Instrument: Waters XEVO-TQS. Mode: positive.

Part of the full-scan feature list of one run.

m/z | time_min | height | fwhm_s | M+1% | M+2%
536.077 | 6.19 | 3.1e7 | 17 | - | -
752.042 | 6.19 | 3.0e7 | 9 | - | -
736.553 | 6.21 | 3.1e7 | 10 | - | -
612.313 | 6.24 | 3.0e7 | 13 | - | -
751.978 | 6.24 | 3.0e7 | 6 | - | -
686.435 | 6.30 | 3.0e7 | 9 | - | -
535.885 | 6.32 | 3.4e7 | 31 | - | -
832.946 | 6.32 | 3.3e7 | 53 | - | -
832.754 | 6.32 | 3.3e7 | 97 | - | -
833.074 | 6.40 | 3.0e7 | 7 | - | -
832.626 | 6.42 | 3.1e7 | 26 | - | -
736.553 | 6.44 | 3.0e7 | 7 | - | -
832.562 | 6.45 | 2.9e7 | 15 | - | -
487.557 | 6.47 | 3.3e7 | 61 | - | -
832.498 | 6.47 | 3.1e7 | 34 | - | -
751.466 | 6.49 | 3.5e7 | 85 | - | -
239.882 | 6.55 | 3.0e7 | 7 | - | -
240.458 | 6.55 | 2.9e7 | 10 | - | -
536.077 | 6.57 | 3.0e7 | 17 | - | -
737.257 | 6.57 | 2.9e7 | 6 | - | -
536.141 | 6.61 | 3.0e7 | 9 | - | -
751.722 | 6.63 | 3.0e7 | 13 | - | -
535.949 | 6.66 | 3.0e7 | 11 | - | -
459.711 | 6.68 | 3.4e7 | 101 | - | -
305.628 | 6.70 | 3.4e7 | 11 | - | -
409.013 | 6.72 | 3.1e7 | 8 | - | -
536.013 | 6.72 | 3.0e7 | 53 | - | -
832.178 | 6.72 | 3.0e7 | 6 | - | -
832.818 | 6.74 | 3.2e7 | 39 | - | -
409.077 | 6.74 | 3.1e7 | 8 | - | -
515.786 | 6.80 | 3.3e7 | 25 | - | -
536.077 | 6.83 | 3.2e7 | 21 | - | -
832.562 | 6.89 | 2.9e7 | 23 | - | -
736.553 | 6.91 | 3.2e7 | 23 | - | -
612.313 | 6.91 | 3.1e7 | 7 | - | -
694.500 | 6.95 | 3.6e7 | 147 | - | -
487.621 | 6.97 | 2.9e7 | 14 | - | -
240.394 | 6.99 | 3.6e7 | 39 | - | -
832.882 | 6.99 | 3.2e7 | 17 | - | -
305.628 | 7.06 | 3.1e7 | 16 | - | -
832.178 | 7.08 | 3.1e7 | 11 | - | -
832.690 | 7.10 | 3.2e7 | 31 | - | -
832.818 | 7.14 | 3.1e7 | 8 | - | -
535.821 | 7.14 | 2.9e7 | 27 | - | -
612.313 | 7.16 | 2.9e7 | 8 | - | -
831.602 | 7.16 | 2.9e7 | 8 | - | -
734.184 | 7.18 | 3.2e7 | 21 | - | -
457.727 | 7.18 | 2.9e7 | 7 | - | -
736.553 | 7.22 | 3.2e7 | 24 | - | -
536.141 | 7.23 | 3.0e7 | 10 | - | -
487.621 | 7.27 | 2.9e7 | 9 | - | -
409.205 | 7.31 | 3.4e7 | 15 | - | -
515.786 | 7.31 | 3.1e7 | 9 | - | -
751.530 | 7.31 | 2.9e7 | 9 | - | -
686.371 | 7.35 | 3.1e7 | 43 | - | -
409.269 | 7.35 | 2.9e7 | 10 | - | -
832.626 | 7.39 | 3.2e7 | 15 | - | -
833.010 | 7.44 | 3.0e7 | 11 | - | -
737.257 | 7.46 | 3.1e7 | 30 | - | -
831.666 | 7.48 | 3.3e7 | 49 | - | -
536.077 | 7.48 | 3.0e7 | 11 | - | -
832.178 | 7.48 | 3.0e7 | 17 | - | -
832.690 | 7.48 | 2.9e7 | 10 | - | -
832.114 | 7.50 | 3.5e7 | 133 | - | -
751.530 | 7.50 | 3.4e7 | 14 | - | -
832.882 | 7.52 | 3.2e7 | 33 | - | -
535.757 | 7.56 | 2.9e7 | 21 | - | -
240.394 | 7.58 | 3.4e7 | 9 | - | -
305.628 | 7.62 | 3.4e7 | 35 | - | -
832.754 | 7.63 | 3.2e7 | 32 | - | -
535.821 | 7.67 | 3.0e7 | 10 | - | -
734.184 | 7.69 | 3.3e7 | 15 | - | -
240.458 | 7.73 | 3.1e7 | 9 | - | -
833.010 | 7.73 | 3.0e7 | 6 | - | -
832.626 | 7.79 | 3.1e7 | 11 | - | -
712.486 | 7.79 | 3.0e7 | 9 | - | -
760.171 | 7.82 | 3.4e7 | 137 | - | -
832.818 | 7.88 | 3.1e7 | 49 | - | -
536.013 | 7.88 | 3.1e7 | 81 | - | -
239.946 | 7.90 | 3.4e7 | 125 | - | -
459.711 | 7.90 | 3.2e7 | 19 | - | -
515.786 | 7.92 | 3.1e7 | 33 | - | -
536.077 | 7.92 | 2.9e7 | 10 | - | -
408.885 | 7.94 | 3.1e7 | 13 | - | -
409.077 | 7.98 | 3.4e7 | 26 | - | -
832.946 | 8.00 | 2.9e7 | 8 | - | -
535.693 | 8.02 | 2.8e7 | 14 | - | -
832.626 | 8.05 | 3.1e7 | 13 | - | -
409.269 | 8.07 | 3.5e7 | 10 | - | -
409.013 | 8.07 | 3.3e7 | 18 | - | -
409.205 | 8.07 | 3.2e7 | 18 | - | -
734.184 | 8.09 | 3.3e7 | 9 | - | -
487.621 | 8.11 | 3.1e7 | 11 | - | -
686.435 | 8.11 | 2.9e7 | 14 | - | -
408.885 | 8.17 | 3.0e7 | 9 | - | -
535.949 | 8.21 | 3.0e7 | 57 | - | -
737.257 | 8.24 | 3.3e7 | 57 | - | -
536.141 | 8.24 | 3.1e7 | 9 | - | -
409.013 | 8.24 | 3.0e7 | 8 | - | -
535.821 | 8.26 | 3.1e7 | 18 | - | -
832.882 | 8.26 | 3.1e7 | 18 | - | -
734.184 | 8.28 | 3.1e7 | 8 | - | -
736.553 | 8.30 | 3.3e7 | 26 | - | -
751.402 | 8.32 | 3.4e7 | 22 | - | -
240.458 | 8.40 | 3.0e7 | 11 | - | -
305.628 | 8.43 | 3.3e7 | 14 | - | -
686.371 | 8.45 | 3.4e7 | 43 | - | -
760.235 | 8.45 | 3.1e7 | 24 | - | -
832.882 | 8.45 | 2.8e7 | 8 | - | -
712.486 | 8.47 | 3.3e7 | 34 | - | -
734.184 | 8.47 | 2.9e7 | 9 | - | -
686.435 | 8.49 | 3.0e7 | 9 | - | -
832.690 | 8.49 | 2.8e7 | 8 | - | -
612.313 | 8.53 | 3.0e7 | 29 | - | -
409.013 | 8.55 | 2.9e7 | 17 | - | -
832.946 | 8.59 | 3.0e7 | 17 | - | -
535.885 | 8.64 | 3.2e7 | 50 | - | -
326.433 | 8.64 | 3.1e7 | 14 | - | -
240.394 | 8.76 | 3.4e7 | 137 | - | -
734.184 | 8.76 | 3.2e7 | 9 | - | -
240.458 | 8.76 | 2.9e7 | 10 | - | -
686.371 | 8.78 | 3.6e7 | 21 | - | -
536.077 | 8.80 | 3.1e7 | 24 | - | -
487.621 | 8.85 | 3.3e7 | 22 | - | -
737.257 | 8.89 | 3.3e7 | 15 | - | -
832.178 | 8.89 | 3.2e7 | 63 | - | -
408.949 | 8.89 | 3.0e7 | 31 | - | -
832.946 | 8.91 | 3.1e7 | 9 | - | -
736.553 | 8.93 | 3.2e7 | 46 | - | -
751.402 | 8.93 | 2.9e7 | 16 | - | -
536.013 | 8.97 | 3.1e7 | 10 | - | -
239.882 | 9.01 | 3.4e7 | 25 | - | -
612.313 | 9.04 | 2.8e7 | 13 | - | -
832.818 | 9.12 | 3.1e7 | 30 | - | -
409.013 | 9.16 | 3.3e7 | 19 | - | -
459.711 | 9.18 | 3.3e7 | 45 | - | -
535.885 | 9.20 | 3.0e7 | 45 | - | -
535.821 | 9.31 | 3.3e7 | 25 | - | -
536.077 | 9.31 | 2.9e7 | 11 | - | -
305.628 | 9.35 | 3.4e7 | 45 | - | -
535.949 | 9.35 | 3.3e7 | 25 | - | -
686.371 | 9.35 | 3.2e7 | 41 | - | -
734.184 | 9.41 | 3.2e7 | 24 | - | -
832.434 | 9.41 | 2.7e7 | 8 | - | -
832.178 | 9.42 | 3.3e7 | 25 | - | -
409.205 | 9.44 | 3.3e7 | 59 | - | -
536.013 | 9.50 | 3.1e7 | 33 | - | -
712.486 | 9.52 | 2.8e7 | 9 | - | -
409.269 | 9.56 | 3.2e7 | 23 | - | -
408.949 | 9.56 | 3.0e7 | 23 | - | -
736.553 | 9.58 | 3.3e7 | 21 | - | -
737.321 | 9.58 | 3.1e7 | 11 | - | -
832.178 | 9.63 | 3.1e7 | 21 | - | -
536.077 | 9.73 | 3.2e7 | 17 | - | -
750.506 | 9.73 | 3.0e7 | 17 | - | -
535.949 | 9.75 | 3.2e7 | 14 | - | -
760.171 | 9.75 | 3.1e7 | 33 | - | -
239.882 | 9.75 | 3.0e7 | 14 | - | -
832.754 | 9.75 | 2.9e7 | 15 | - | -
305.628 | 9.80 | 2.9e7 | 11 | - | -
515.786 | 9.82 | 3.3e7 | 73 | - | -
832.242 | 9.84 | 2.9e7 | 16 | - | -
